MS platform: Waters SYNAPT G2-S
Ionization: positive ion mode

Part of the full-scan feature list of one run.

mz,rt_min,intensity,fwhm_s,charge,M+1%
836.5296,13.25,3.7e3,30,-,-
838.5521,13.31,6.8e3,30,-,-
550.6256,13.31,5.7e3,30,1,49
824.5771,13.31,4.7e3,21,-,-
628.5339,13.31,3.0e3,48,-,-
163.1482,13.31,2.6e3,51,-,-
614.4806,13.40,3.9e3,26,-,-
846.5552,13.46,8.1e3,21,-,-
746.5629,13.46,6.7e3,56,1,58
834.4978,13.46,5.8e3,25,-,-
595.4678,13.46,5.3e3,43,-,-
421.3495,13.46,5.3e3,12,-,-
149.1324,13.46,5.3e3,55,-,-
443.3328,13.46,5.0e3,25,-,-
243.2100,13.46,4.6e3,51,-,-
842.5848,13.46,4.4e3,25,-,-
702.5320,13.46,4.2e3,21,-,-
109.1013,13.46,4.2e3,72,-,-
840.4916,13.46,4.1e3,43,-,-
123.1169,13.46,4.0e3,30,-,-
570.4546,13.46,3.9e3,25,-,-
837.5427,13.46,2.9e3,42,-,-
525.3105,13.52,6.5e3,16,-,-
526.4304,13.52,5.4e3,25,-,-
525.3337,13.60,7.9e3,16,-,-
311.2553,13.67,4.7e3,34,-,-
241.1939,13.67,4.7e3,43,-,-
559.3945,13.67,3.6e3,34,-,-
688.3915,13.75,8.2e3,34,-,-
807.2340,13.75,7.7e3,14,-,-
784.4833,13.75,7.5e3,14,-,-
671.4968,13.75,6.9e3,30,-,-
834.5173,13.75,6.1e3,21,-,-
575.2409,13.75,5.7e3,43,-,-
808.0972,13.75,4.9e3,18,-,-
799.5396,13.75,4.8e3,43,-,-
808.1358,13.75,4.1e3,48,3,80
808.2085,13.75,3.9e3,39,-,-
832.5305,13.75,3.8e3,48,-,-
806.8153,13.75,3.3e3,39,-,-
808.0162,13.75,3.1e3,30,3,95
830.0897,13.75,3.0e3,35,-,-
676.4501,13.75,3.0e3,35,-,-
807.2824,13.75,2.7e3,26,-,-
807.1903,13.75,2.7e3,30,-,-
808.7288,13.75,2.6e3,30,-,-
686.4339,13.81,8.0e3,30,-,-
484.3028,13.81,7.5e3,26,-,-
133.1013,13.81,6.4e3,72,-,-
807.9621,13.81,5.0e3,30,2,65
121.1013,13.81,4.6e3,72,-,-
806.9598,13.81,4.2e3,26,-,-
808.1850,13.81,3.4e3,30,2,143
806.9903,13.81,2.9e3,21,-,-
807.3657,13.81,2.3e3,30,-,-
808.1667,13.81,2.3e3,30,-,-
807.4802,13.90,4.7e3,48,-,-
728.4775,13.90,4.6e3,21,-,-
807.9240,13.90,4.3e3,39,2,84
806.9152,13.90,3.7e3,21,-,-
807.3441,13.90,3.7e3,39,1,80
562.3809,13.90,2.9e3,39,-,-
807.0818,13.90,2.9e3,39,-,-
828.5941,13.96,4.8e3,30,-,-
808.0319,13.96,4.2e3,55,2,84
702.5029,13.96,3.5e3,25,-,-
809.0744,13.96,2.8e3,30,-,-
808.2271,13.96,2.7e3,35,-,-
822.5984,13.96,2.4e3,90,-,-
829.4773,14.02,4.4e3,30,-,-
807.4520,14.02,3.8e3,43,3,75
808.0772,14.02,3.7e3,21,3,95
807.9933,14.02,3.0e3,26,-,-
806.3712,14.02,2.1e3,21,-,-
800.4590,14.11,7.8e3,17,-,-
410.2341,14.11,5.5e3,21,-,-
520.3732,14.11,5.1e3,30,-,-
441.2948,14.11,3.6e3,34,-,-
807.9105,14.11,2.4e3,44,-,-
809.1257,14.11,2.4e3,30,-,-
830.4877,14.17,4.1e3,69,-,-
679.4678,14.17,3.5e3,34,-,-
370.2754,14.17,2.6e3,25,-,-
823.5802,14.17,2.5e3,26,-,-
818.5633,14.25,5.9e3,34,-,-
564.3992,14.25,2.7e3,21,-,-
647.4512,14.25,2.0e3,30,-,-
704.4824,14.31,8.1e3,21,1,51
828.6039,14.31,7.8e3,21,-,-
742.4452,14.31,6.0e3,14,-,-
643.4648,14.31,5.3e3,18,-,-
510.3529,14.31,5.1e3,14,-,-
641.2672,14.31,4.9e3,47,1,41
815.5534,14.31,4.8e3,16,-,-
829.5031,14.31,4.6e3,30,-,-
718.5363,14.31,4.2e3,30,1,65
787.5117,14.31,3.8e3,47,-,-
811.4627,14.31,3.7e3,46,-,-
741.4398,14.31,3.5e3,21,-,-
835.5228,14.31,3.2e3,52,-,-
